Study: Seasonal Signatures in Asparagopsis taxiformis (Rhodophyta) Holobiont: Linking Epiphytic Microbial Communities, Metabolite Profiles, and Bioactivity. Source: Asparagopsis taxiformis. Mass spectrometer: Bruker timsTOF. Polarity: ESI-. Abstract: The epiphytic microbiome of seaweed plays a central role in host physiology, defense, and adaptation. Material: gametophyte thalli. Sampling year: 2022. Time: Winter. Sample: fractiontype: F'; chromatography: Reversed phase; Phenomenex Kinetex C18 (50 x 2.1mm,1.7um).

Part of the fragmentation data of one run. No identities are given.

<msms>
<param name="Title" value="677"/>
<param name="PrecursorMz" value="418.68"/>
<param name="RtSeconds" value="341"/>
<peak_mz>126.90</peak_mz>
<intensity>100</intensity>
</msms>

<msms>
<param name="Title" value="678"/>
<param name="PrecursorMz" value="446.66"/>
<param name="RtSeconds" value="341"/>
<peak_mz>126.90 158.85 160.84</peak_mz>
<intensity>100 10 6</intensity>
</msms>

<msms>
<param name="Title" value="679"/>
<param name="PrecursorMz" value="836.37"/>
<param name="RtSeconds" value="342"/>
<peak_mz>126.91 333.74 414.68 416.68 418.68 420.68 496.60 498.60 500.60</peak_mz>
<intensity>46 35 28 100 61 58 27 43 56</intensity>
</msms>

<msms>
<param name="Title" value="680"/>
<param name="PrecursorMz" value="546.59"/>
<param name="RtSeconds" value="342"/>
<peak_mz>126.91</peak_mz>
<intensity>100</intensity>
</msms>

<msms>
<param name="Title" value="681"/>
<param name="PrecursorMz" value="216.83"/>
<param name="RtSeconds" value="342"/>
<peak_mz>172.84</peak_mz>
<intensity>100</intensity>
</msms>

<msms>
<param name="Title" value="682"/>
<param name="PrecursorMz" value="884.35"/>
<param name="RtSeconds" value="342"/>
<peak_mz>126.91</peak_mz>
<intensity>100</intensity>
</msms>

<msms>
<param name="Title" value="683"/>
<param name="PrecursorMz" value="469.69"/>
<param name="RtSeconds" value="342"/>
<peak_mz>126.91 182.83 267.84 308.82</peak_mz>
<intensity>100 61 56 83</intensity>
</msms>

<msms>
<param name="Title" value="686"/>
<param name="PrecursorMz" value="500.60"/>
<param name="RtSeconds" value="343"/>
<peak_mz>126.90 182.83</peak_mz>
<intensity>100 60</intensity>
</msms>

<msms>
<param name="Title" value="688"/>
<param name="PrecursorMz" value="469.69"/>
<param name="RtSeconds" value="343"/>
<peak_mz>126.90</peak_mz>
<intensity>100</intensity>
</msms>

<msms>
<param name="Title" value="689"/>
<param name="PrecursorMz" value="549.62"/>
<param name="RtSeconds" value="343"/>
<peak_mz>126.90 228.81 253.11</peak_mz>
<intensity>100 4 5</intensity>
</msms>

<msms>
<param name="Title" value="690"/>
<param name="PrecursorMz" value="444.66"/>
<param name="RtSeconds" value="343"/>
<peak_mz>126.91</peak_mz>
<intensity>100</intensity>
</msms>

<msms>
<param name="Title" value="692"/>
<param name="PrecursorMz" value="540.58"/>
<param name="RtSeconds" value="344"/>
<peak_mz>126.90</peak_mz>
<intensity>100</intensity>
</msms>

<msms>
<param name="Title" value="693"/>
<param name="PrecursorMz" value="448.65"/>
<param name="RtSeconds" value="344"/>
<peak_mz>126.91 158.85 160.84</peak_mz>
<intensity>100 14 18</intensity>
</msms>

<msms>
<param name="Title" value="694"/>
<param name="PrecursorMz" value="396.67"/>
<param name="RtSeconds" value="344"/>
<peak_mz>312.92</peak_mz>
<intensity>100</intensity>
</msms>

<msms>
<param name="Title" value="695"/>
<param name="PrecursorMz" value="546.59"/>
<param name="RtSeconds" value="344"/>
<peak_mz>126.91</peak_mz>
<intensity>100</intensity>
</msms>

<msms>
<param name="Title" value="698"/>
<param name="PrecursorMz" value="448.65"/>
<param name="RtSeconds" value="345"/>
<peak_mz>126.90 158.85 160.84</peak_mz>
<intensity>100 7 9</intensity>
</msms>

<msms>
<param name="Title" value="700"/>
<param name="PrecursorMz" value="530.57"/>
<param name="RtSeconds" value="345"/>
<peak_mz>112.98 126.90 248.76 250.75 252.75 254.75 370.74</peak_mz>
<intensity>24 100 29 75 95 16 16</intensity>
</msms>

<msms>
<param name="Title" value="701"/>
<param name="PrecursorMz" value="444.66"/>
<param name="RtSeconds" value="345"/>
<peak_mz>126.91</peak_mz>
<intensity>100</intensity>
</msms>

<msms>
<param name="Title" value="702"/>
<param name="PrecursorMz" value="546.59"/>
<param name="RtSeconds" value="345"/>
<peak_mz>126.90</peak_mz>
<intensity>100</intensity>
</msms>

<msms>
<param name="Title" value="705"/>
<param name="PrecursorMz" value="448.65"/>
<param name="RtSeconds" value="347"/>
<peak_mz>126.91 160.84</peak_mz>
<intensity>100 5</intensity>
</msms>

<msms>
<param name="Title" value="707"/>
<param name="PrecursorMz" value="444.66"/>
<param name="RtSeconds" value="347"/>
<peak_mz>126.91</peak_mz>
<intensity>100</intensity>
</msms>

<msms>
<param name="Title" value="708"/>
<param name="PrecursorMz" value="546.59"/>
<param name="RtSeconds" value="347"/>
<peak_mz>126.91</peak_mz>
<intensity>100</intensity>
</msms>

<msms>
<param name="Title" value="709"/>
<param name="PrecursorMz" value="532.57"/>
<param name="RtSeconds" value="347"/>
<peak_mz>126.91 131.07 250.75 252.75 254.74 334.74 337.97 349.87</peak_mz>
<intensity>59 18 39 100 16 15 14 15</intensity>
</msms>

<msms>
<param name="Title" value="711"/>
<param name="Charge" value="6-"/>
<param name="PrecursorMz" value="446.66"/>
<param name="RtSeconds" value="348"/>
<peak_mz>126.91</peak_mz>
<intensity>100</intensity>
</msms>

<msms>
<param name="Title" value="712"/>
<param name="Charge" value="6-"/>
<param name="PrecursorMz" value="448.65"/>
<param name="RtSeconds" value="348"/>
<peak_mz>126.91</peak_mz>
<intensity>100</intensity>
</msms>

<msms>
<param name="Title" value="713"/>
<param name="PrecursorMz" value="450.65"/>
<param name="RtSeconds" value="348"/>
<peak_mz>126.91 160.84</peak_mz>
<intensity>100 10</intensity>
</msms>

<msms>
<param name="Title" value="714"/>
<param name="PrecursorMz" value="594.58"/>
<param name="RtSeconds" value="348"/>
<peak_mz>126.91</peak_mz>
<intensity>100</intensity>
</msms>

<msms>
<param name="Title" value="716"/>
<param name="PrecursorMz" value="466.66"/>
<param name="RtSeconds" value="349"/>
<peak_mz>126.91 308.82 372.53 386.74</peak_mz>
<intensity>100 16 11 12</intensity>
</msms>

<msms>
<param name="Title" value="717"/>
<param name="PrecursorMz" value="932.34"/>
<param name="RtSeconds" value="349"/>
<peak_mz>126.91</peak_mz>
<intensity>100</intensity>
</msms>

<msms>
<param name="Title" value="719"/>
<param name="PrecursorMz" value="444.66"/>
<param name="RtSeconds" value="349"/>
<peak_mz>126.91</peak_mz>
<intensity>100</intensity>
</msms>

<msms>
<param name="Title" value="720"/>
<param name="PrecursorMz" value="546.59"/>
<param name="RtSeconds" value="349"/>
<peak_mz>126.91</peak_mz>
<intensity>100</intensity>
</msms>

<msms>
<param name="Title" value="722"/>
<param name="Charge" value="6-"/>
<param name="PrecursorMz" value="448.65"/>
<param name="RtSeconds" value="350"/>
<peak_mz>126.91</peak_mz>
<intensity>100</intensity>
</msms>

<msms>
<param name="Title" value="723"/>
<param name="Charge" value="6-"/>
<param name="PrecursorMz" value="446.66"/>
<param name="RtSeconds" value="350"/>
<peak_mz>126.91</peak_mz>
<intensity>100</intensity>
</msms>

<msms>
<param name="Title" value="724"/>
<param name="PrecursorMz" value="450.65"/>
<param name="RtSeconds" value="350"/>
<peak_mz>126.91 160.84</peak_mz>
<intensity>100 4</intensity>
</msms>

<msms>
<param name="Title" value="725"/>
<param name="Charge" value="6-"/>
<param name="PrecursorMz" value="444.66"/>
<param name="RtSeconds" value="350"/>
<peak_mz>126.91</peak_mz>
<intensity>100</intensity>
</msms>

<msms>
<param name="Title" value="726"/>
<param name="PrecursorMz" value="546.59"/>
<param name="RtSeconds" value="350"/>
<peak_mz>126.91</peak_mz>
<intensity>100</intensity>
</msms>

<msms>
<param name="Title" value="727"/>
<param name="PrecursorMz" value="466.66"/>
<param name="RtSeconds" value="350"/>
<peak_mz>126.91 306.83 308.82 387.74</peak_mz>
<intensity>100 10 15 11</intensity>
</msms>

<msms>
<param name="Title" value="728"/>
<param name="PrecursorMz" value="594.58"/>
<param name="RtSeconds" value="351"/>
<peak_mz>126.91</peak_mz>
<intensity>100</intensity>
</msms>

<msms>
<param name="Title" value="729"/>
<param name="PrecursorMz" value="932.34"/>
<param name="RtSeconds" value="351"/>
<peak_mz>126.91</peak_mz>
<intensity>100</intensity>
</msms>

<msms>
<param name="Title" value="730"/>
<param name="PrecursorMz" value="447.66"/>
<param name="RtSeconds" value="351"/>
<peak_mz>126.91</peak_mz>
<intensity>100</intensity>
</msms>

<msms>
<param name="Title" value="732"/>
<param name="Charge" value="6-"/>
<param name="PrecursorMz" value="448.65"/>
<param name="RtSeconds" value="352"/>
<peak_mz>126.91</peak_mz>
<intensity>100</intensity>
</msms>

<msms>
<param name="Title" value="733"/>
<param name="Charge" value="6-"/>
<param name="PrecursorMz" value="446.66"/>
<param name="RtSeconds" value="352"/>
<peak_mz>126.91</peak_mz>
<intensity>100</intensity>
</msms>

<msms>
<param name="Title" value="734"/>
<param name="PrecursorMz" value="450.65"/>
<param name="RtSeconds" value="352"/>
<peak_mz>126.91</peak_mz>
<intensity>100</intensity>
</msms>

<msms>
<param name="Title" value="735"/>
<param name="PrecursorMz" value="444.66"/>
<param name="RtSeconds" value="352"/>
<peak_mz>126.91</peak_mz>
<intensity>100</intensity>
</msms>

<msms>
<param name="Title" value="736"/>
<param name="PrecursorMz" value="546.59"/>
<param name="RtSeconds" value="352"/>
<peak_mz>126.90</peak_mz>
<intensity>100</intensity>
</msms>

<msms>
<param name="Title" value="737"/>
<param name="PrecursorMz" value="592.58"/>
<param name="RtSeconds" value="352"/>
<peak_mz>126.91</peak_mz>
<intensity>100</intensity>
</msms>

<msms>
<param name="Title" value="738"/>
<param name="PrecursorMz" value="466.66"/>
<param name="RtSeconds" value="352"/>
<peak_mz>126.91 233.01</peak_mz>
<intensity>100 20</intensity>
</msms>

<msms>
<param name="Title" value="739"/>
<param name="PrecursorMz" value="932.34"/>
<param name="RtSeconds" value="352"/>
<peak_mz>126.91</peak_mz>
<intensity>100</intensity>
</msms>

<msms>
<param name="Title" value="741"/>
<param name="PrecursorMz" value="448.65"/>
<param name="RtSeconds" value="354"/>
<peak_mz>126.91</peak_mz>
<intensity>100</intensity>
</msms>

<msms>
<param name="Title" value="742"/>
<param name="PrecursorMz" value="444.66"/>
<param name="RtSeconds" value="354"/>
<peak_mz>126.91</peak_mz>
<intensity>100</intensity>
</msms>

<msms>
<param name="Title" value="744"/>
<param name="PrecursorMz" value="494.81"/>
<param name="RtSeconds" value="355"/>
<peak_mz>126.90 288.82</peak_mz>
<intensity>100 59</intensity>
</msms>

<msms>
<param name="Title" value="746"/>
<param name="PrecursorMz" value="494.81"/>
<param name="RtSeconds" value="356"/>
<peak_mz>126.90 232.03 286.82 288.82</peak_mz>
<intensity>100 20 31 37</intensity>
</msms>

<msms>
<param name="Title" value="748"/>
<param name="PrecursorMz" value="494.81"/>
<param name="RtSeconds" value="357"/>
<peak_mz>126.91 286.82 288.82</peak_mz>
<intensity>100 35 33</intensity>
</msms>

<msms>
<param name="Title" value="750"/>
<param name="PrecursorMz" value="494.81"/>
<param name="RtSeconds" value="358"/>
<peak_mz>126.91 228.04 286.74 286.82 288.82</peak_mz>
<intensity>100 29 19 56 62</intensity>
</msms>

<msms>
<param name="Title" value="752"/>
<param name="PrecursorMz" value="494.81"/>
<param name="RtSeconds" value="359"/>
<peak_mz>126.90 286.82 288.82</peak_mz>
<intensity>79 100 55</intensity>
</msms>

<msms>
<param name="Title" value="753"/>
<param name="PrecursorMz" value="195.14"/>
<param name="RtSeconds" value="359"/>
<peak_mz>195.14</peak_mz>
<intensity>100</intensity>
</msms>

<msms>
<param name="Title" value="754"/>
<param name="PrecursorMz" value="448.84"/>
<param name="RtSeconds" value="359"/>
<peak_mz>126.90 158.85 160.84</peak_mz>
<intensity>100 8 7</intensity>
</msms>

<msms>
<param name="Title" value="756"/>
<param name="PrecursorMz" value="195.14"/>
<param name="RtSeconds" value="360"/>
<peak_mz>195.14</peak_mz>
<intensity>100</intensity>
</msms>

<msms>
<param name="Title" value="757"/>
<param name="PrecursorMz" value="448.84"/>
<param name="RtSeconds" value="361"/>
<peak_mz>126.91 158.85 160.84 162.84 240.83</peak_mz>
<intensity>100 4 11 5 5</intensity>
</msms>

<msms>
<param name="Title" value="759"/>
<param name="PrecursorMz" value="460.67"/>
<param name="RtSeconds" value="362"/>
<peak_mz>126.90 382.12</peak_mz>
<intensity>100 38</intensity>
</msms>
